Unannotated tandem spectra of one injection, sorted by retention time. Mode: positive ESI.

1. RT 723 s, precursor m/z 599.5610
108.092=72  121.130=68  122.095=68  145.108=70  183.066=76  226.950=91  261.114=66  296.346=62  301.221=66  319.234=62  340.195=70  358.198=62  430.906=100  512.352=74  531.629=64  596.439=79  596.622=66  597.417=67.

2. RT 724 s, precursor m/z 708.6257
226.949=5  383.144=11  439.202=40  440.207=19  495.265=100  496.267=46  497.275=5  551.328=56  552.330=18  553.337=4  554.337=4  607.387=29  608.401=4  663.454=82  664.454=29  665.457=11  706.479=4  706.518=6.

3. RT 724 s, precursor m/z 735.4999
158.963=48  226.948=100  277.140=64  307.180=39  353.798=34  362.930=46  430.919=71  479.142=99  481.136=74  482.134=45  566.884=39  663.479=57  724.125=36  731.503=40  732.427=36  732.839=52  733.833=61  735.498=54.

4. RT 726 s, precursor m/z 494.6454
158.962=25  223.136=11  226.950=100  226.991=11  242.281=28  242.306=18  243.280=16  268.296=11  269.039=12  277.178=11  355.169=13  409.820=11  416.360=12  420.141=11  471.785=17  491.401=16  492.543=18  492.765=12.

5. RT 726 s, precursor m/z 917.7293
257.102=22  503.249=18  537.231=18  551.265=29  552.273=41  565.245=20  579.258=65  580.265=30  591.260=100  592.261=28  593.268=20  607.256=31  608.267=24  637.295=20  639.279=72  640.282=18  885.553=19  915.600=48.

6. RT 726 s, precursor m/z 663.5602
158.960=24  226.945=13  362.924=9  383.140=20  384.148=11  430.909=21  438.227=9  439.204=82  440.201=28  495.264=100  496.269=29  518.375=12  551.325=22  552.322=11  607.391=22  608.398=28  628.400=10  661.449=24.

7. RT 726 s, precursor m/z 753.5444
94.063=7  226.955=10  276.115=9  295.161=8  296.216=8  571.461=7  620.428=17  655.306=8  685.437=100  686.437=50  687.443=11  709.381=11  710.384=10  711.387=8  749.502=8  750.519=9  751.538=23  753.545=16.

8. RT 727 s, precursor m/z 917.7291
503.243=29  521.250=30  531.235=21  551.267=45  552.271=93  565.240=43  566.254=26  577.281=26  579.259=95  580.262=33  591.260=100  592.262=45  607.252=54  637.296=36  639.281=56  640.284=48  885.553=21  915.598=73.

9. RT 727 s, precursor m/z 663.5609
226.949=9  227.095=10  306.165=9  362.926=19  383.139=11  384.140=10  430.920=14  439.202=57  440.200=14  495.264=100  496.265=40  497.273=11  552.328=13  607.390=15  608.394=15  609.384=11  645.611=10  661.450=21.

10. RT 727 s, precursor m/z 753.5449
94.065=6  205.083=5  309.094=7  493.347=6  670.470=6  683.279=6  685.431=100  686.438=49  687.441=11  688.432=6  696.781=6  709.380=8  709.440=6  710.382=6  711.363=7  726.482=6  751.535=10  751.626=6.

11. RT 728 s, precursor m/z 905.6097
226.951=43  245.096=18  532.237=18  538.230=17  591.268=16  592.272=19  622.280=16  624.282=18  631.247=18  837.473=100  838.480=41  839.482=19  840.483=26  870.567=23  871.566=27  901.573=27  902.591=42  903.570=20.

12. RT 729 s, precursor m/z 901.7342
226.951=18  235.131=14  559.231=33  560.238=17  563.267=11  573.245=12  583.241=20  591.260=96  592.266=34  605.275=18  622.275=12  623.286=32  624.281=20  763.531=11  837.478=100  839.477=30  869.552=53  870.556=25.

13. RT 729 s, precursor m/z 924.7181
261.125=15  263.124=33  263.163=20  536.983=14  537.226=100  538.233=42  552.276=18  569.248=14  581.209=14  613.242=61  614.246=25  645.267=70  646.274=33  685.427=15  920.588=17  922.011=27  922.604=15  923.002=16.

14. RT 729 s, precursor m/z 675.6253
195.061=31  211.057=66  225.072=49  267.124=57  295.150=60  305.164=34  321.165=69  383.128=40  433.296=99  469.936=35  495.260=100  498.924=35  504.370=47  521.379=91  551.321=70  640.435=47  657.514=69  663.452=61.

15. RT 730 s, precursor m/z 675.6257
211.058=66  267.120=37  279.129=27  321.168=30  335.182=30  364.219=35  377.267=53  405.255=34  420.284=73  433.291=100  489.350=38  495.259=58  521.374=49  657.503=33  658.508=32  663.458=63  663.533=31  673.541=32.

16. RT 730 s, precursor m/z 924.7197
257.093=9  261.087=7  263.124=19  274.197=7  317.205=11  537.225=100  538.230=38  539.229=10  569.260=8  613.240=54  614.243=13  615.249=9  645.267=74  646.272=31  647.256=8  799.573=7  920.577=13  922.012=18.

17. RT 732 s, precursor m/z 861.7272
270.208=14  320.861=16  479.239=17  481.175=13  523.293=16  535.225=23  543.234=17  568.241=13  582.281=21  583.290=100  585.293=20  587.227=32  607.242=14  829.563=15  847.569=13  858.580=14  859.544=18  859.751=13.

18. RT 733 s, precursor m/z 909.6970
226.952=24  537.222=43  555.232=27  559.236=33  566.890=21  581.214=24  591.257=100  631.253=68  633.270=22  637.295=25  837.476=48  838.479=39  839.486=41  841.495=23  869.558=25  905.464=24  906.469=32  907.476=32.

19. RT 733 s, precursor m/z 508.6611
226.953=57  254.293=53  256.223=57  256.254=63  257.269=64  270.323=100  282.310=83  285.297=71  300.924=55  301.134=63  302.902=56  372.178=76  437.236=71  440.140=61  460.387=57  462.379=67  505.489=57  506.590=73.

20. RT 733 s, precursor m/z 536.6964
130.992=66  151.074=68  197.968=73  226.950=63  265.958=69  268.990=75  433.192=70  447.220=75  447.317=69  453.797=76  489.343=85  492.550=87  533.365=72  533.478=63  533.551=100  533.816=63  534.449=63  534.596=70.

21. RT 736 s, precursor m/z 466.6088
203.068=38  226.950=76  227.967=38  242.277=42  247.166=41  331.145=46  359.386=38  422.298=47  422.674=39  423.369=36  424.731=37  463.274=41  463.783=100  464.291=44  464.416=61  464.518=80  464.784=35.

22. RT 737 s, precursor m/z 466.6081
158.966=36  214.213=26  214.251=39  215.255=27  228.948=32  236.089=32  241.226=26  242.286=37  270.306=27  285.129=34  337.191=30  342.215=30  357.129=27  384.716=28  407.310=28  428.890=27  463.268=27  464.521=100.

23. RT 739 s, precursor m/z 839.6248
158.963=7  226.951=45  270.984=7  430.910=14  503.239=11  565.244=5  566.885=35  567.887=5  581.238=7  583.250=13  584.199=6  584.253=10  585.269=6  634.872=14  702.863=21  835.530=5  836.041=5  837.472=100.

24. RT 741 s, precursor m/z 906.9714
226.947=23  362.925=31  430.912=21  581.215=11  587.258=13  592.265=15  631.251=100  632.258=25  770.853=13  837.483=30  838.473=27  839.490=54  840.495=36  841.504=11  902.579=28  903.584=45  904.583=22  905.459=16.

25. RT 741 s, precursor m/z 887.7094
226.952=9  503.233=12  531.238=22  532.239=12  536.237=9  548.242=11  549.247=29  559.233=27  560.234=10  591.260=100  592.262=28  608.261=21  609.270=66  610.270=36  611.282=29  751.530=26  752.534=19  870.565=11.

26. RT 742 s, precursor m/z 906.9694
226.950=21  362.923=18  581.212=18  587.251=20  592.264=16  593.264=25  624.285=19  631.253=100  632.260=59  770.848=21  837.475=22  838.477=26  839.486=67  840.503=38  902.583=46  903.583=32  904.584=29  905.463=19.

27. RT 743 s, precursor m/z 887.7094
226.998=16  531.360=32  532.364=22  548.363=10  549.368=34  550.374=31  559.358=29  560.363=29  591.392=96  592.395=40  593.397=13  608.401=30  609.405=100  610.412=28  611.417=30  612.411=12  751.701=11  869.762=27.

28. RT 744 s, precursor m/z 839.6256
158.999=17  227.001=100  271.046=17  363.004=22  431.011=22  499.021=16  567.016=38  568.029=14  581.371=20  583.385=80  584.390=38  635.021=20  703.025=24  835.727=23  836.230=29  836.738=28  837.667=97  837.758=13.

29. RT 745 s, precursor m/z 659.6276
135.141=62  156.131=53  227.001=56  227.028=63  301.245=67  340.390=50  379.280=51  383.256=53  389.456=58  423.307=64  553.527=49  598.594=65  628.255=54  628.539=58  643.759=56  653.318=50  657.093=53  657.657=100.

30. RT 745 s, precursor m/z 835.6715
173.117=14  227.003=100  257.207=14  295.001=17  363.007=54  364.005=14  431.008=48  432.012=20  467.278=13  532.744=14  567.020=31  583.381=13  651.615=13  703.025=52  771.026=20  832.869=14  833.239=15  835.677=16.

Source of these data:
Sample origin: Cyanobacteria
Acquired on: maXis
Preparation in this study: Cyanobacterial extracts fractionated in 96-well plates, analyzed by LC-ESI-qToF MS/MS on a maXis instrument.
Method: LC-ESI-qToF MS/MS, maXis
Project: Cyanobacteria
MassIVE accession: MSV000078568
